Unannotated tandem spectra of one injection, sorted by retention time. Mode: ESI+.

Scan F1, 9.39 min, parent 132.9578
<peaks>
{86.0902, 13}
{88.0394, 6}
{88.9813, 100}
{101.0055, 65}
{105.1233, 13}
{115.0326, 5}
</peaks>

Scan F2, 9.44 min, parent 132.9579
<peaks>
{86.1049, 11}
{87.0502, 13}
{88.9946, 100}
{90.0779, 4}
{101.0383, 69}
{105.0817, 17}
{115.0954, 4}
</peaks>

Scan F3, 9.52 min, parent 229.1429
<peaks>
{83.0679, 5}
{111.0960, 7}
{129.1016, 40}
{147.0470, 48}
{181.0893, 10}
{193.1234, 13}
{197.0233, 9}
{211.1280, 100}
{211.7753, 5}
</peaks>

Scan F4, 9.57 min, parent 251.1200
<peaks>
{191.0375, 5}
{204.9480, 5}
{207.0226, 5}
{208.9977, 4}
{218.9899, 14}
{222.9935, 100}
{233.1249, 13}
</peaks>

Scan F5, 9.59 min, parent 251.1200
<peaks>
{204.9618, 5}
{206.9875, 6}
{209.0361, 4}
{218.9934, 14}
{223.0049, 100}
{233.1471, 13}
</peaks>

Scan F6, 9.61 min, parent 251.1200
<peaks>
{190.9678, 5}
{204.9702, 5}
{207.0385, 6}
{219.0290, 15}
{223.0285, 100}
{233.1160, 13}
</peaks>

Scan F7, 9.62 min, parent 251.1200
<peaks>
{190.9854, 5}
{204.9940, 6}
{207.0158, 5}
{209.0102, 4}
{218.9593, 15}
{222.9672, 100}
{233.1152, 16}
</peaks>

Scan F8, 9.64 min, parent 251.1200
<peaks>
{191.0513, 4}
{204.9624, 5}
{206.9608, 4}
{218.9802, 13}
{222.9812, 100}
{233.1174, 12}
</peaks>

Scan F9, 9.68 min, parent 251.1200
<peaks>
{190.9331, 5}
{204.9550, 5}
{206.9906, 6}
{218.9550, 13}
{223.0052, 100}
{233.1026, 10}
</peaks>

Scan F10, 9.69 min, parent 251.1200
<peaks>
{190.9707, 4}
{204.9874, 5}
{206.9935, 4}
{209.0094, 4}
{218.9748, 14}
{222.9652, 100}
{233.1358, 10}
</peaks>

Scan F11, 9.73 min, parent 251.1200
<peaks>
{191.0500, 5}
{205.0429, 5}
{207.1021, 5}
{218.9745, 14}
{223.0120, 100}
{233.0620, 10}
</peaks>

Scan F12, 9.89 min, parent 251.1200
<peaks>
{191.0670, 5}
{205.0555, 5}
{206.9461, 5}
{209.1443, 4}
{219.0551, 12}
{223.0299, 100}
{233.1826, 10}
</peaks>

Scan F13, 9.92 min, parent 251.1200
<peaks>
{191.0998, 5}
{207.1461, 4}
{219.0297, 14}
{223.0254, 100}
{233.1469, 10}
</peaks>

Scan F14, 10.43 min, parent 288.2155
<peaks>
{85.0199, 40}
{127.1496, 17}
{203.0264, 4}
{229.1428, 100}
</peaks>

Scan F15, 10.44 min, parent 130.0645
<peaks>
{84.0726, 100}
{85.0788, 6}
{87.0302, 21}
{88.0975, 10}
{98.0914, 7}
{113.1386, 14}
</peaks>

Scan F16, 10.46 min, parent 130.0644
<peaks>
{84.1202, 100}
{85.0785, 8}
{86.0430, 12}
{86.9956, 19}
{88.0719, 11}
{99.1061, 6}
{102.1302, 27}
{112.1248, 17}
{113.1129, 11}
</peaks>

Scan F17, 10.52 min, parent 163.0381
<peaks>
{107.0848, 12}
{131.1411, 11}
{133.0988, 100}
{134.0981, 6}
{135.0944, 18}
{145.0933, 6}
{149.0948, 9}
</peaks>

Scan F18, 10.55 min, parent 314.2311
<peaks>
{135.1581, 12}
{153.1231, 20}
{255.2268, 100}
</peaks>

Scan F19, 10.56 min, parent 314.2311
<peaks>
{135.1485, 15}
{153.1724, 21}
{255.2408, 100}
</peaks>

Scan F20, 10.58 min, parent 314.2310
<peaks>
{135.1553, 16}
{153.0981, 20}
{255.2026, 100}
</peaks>

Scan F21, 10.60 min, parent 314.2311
<peaks>
{135.1464, 14}
{153.1163, 20}
{255.2311, 100}
</peaks>

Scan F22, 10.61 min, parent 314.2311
<peaks>
{135.1488, 13}
{153.1281, 21}
{255.2144, 100}
</peaks>

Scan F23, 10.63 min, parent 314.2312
<peaks>
{135.1384, 13}
{153.1228, 20}
{255.1841, 100}
</peaks>

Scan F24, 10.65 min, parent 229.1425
<peaks>
{129.0655, 40}
{147.0490, 52}
{183.1154, 4}
{193.0910, 14}
{197.1209, 8}
{201.1263, 5}
{211.1389, 100}
{212.0793, 5}
</peaks>

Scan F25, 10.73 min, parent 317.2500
<peaks>
{155.1627, 21}
{156.1779, 5}
{257.2819, 100}
{258.2496, 29}
{271.1342, 5}
</peaks>

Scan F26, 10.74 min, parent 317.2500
<peaks>
{155.1536, 22}
{156.1731, 4}
{257.2342, 100}
{258.2477, 27}
{271.1052, 5}
</peaks>

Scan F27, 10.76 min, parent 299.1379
<peaks>
{198.1170, 6}
{211.1418, 5}
{212.1331, 6}
{225.1416, 5}
{226.1529, 10}
{227.1903, 5}
{238.1914, 7}
{239.1452, 15}
{240.1679, 20}
{253.2391, 6}
{254.1803, 16}
{255.2097, 14}
{256.1704, 6}
{257.1876, 14}
{269.2182, 5}
{271.2140, 100}
{272.1669, 5}
{281.2286, 9}
{282.1955, 17}
{284.1739, 29}
</peaks>

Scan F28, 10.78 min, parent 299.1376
<peaks>
{198.1688, 6}
{211.1923, 6}
{212.2110, 7}
{225.1941, 8}
{226.1942, 12}
{227.2003, 4}
{238.2077, 7}
{239.2224, 17}
{240.2156, 21}
{253.2343, 6}
{254.2381, 15}
{255.2489, 17}
{256.2298, 6}
{257.2186, 16}
{271.2325, 100}
{272.2281, 7}
{281.2645, 10}
{282.2238, 17}
{284.2292, 24}
</peaks>

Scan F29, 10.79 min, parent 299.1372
<peaks>
{198.1355, 6}
{211.1469, 5}
{212.1605, 6}
{225.1257, 7}
{226.1620, 13}
{227.1895, 6}
{238.1947, 7}
{239.1648, 18}
{240.1762, 22}
{253.1775, 4}
{254.1992, 16}
{255.2157, 16}
{256.1973, 8}
{257.1864, 16}
{269.1999, 4}
{271.2128, 100}
{272.2051, 11}
{281.2410, 9}
{282.1493, 16}
{284.1833, 27}
</peaks>

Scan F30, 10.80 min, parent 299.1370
<peaks>
{198.1243, 5}
{211.1328, 6}
{212.1651, 9}
{225.1412, 6}
{226.1530, 14}
{227.1111, 5}
{238.1693, 6}
{239.1789, 18}
{240.1704, 24}
{253.2201, 6}
{254.2187, 15}
{255.2214, 18}
{256.2147, 7}
{257.2000, 17}
{269.2066, 5}
{271.2299, 100}
{272.2180, 14}
{281.2230, 10}
{282.1977, 16}
{284.1960, 29}
{285.1387, 4}
</peaks>

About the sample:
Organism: Homo sapiens
Instrument: LTQ Orbitrap Velos (Thermo Scientific)
Preparation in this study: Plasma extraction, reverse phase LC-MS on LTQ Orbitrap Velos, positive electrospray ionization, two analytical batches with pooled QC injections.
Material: maternal plasma
Dataset: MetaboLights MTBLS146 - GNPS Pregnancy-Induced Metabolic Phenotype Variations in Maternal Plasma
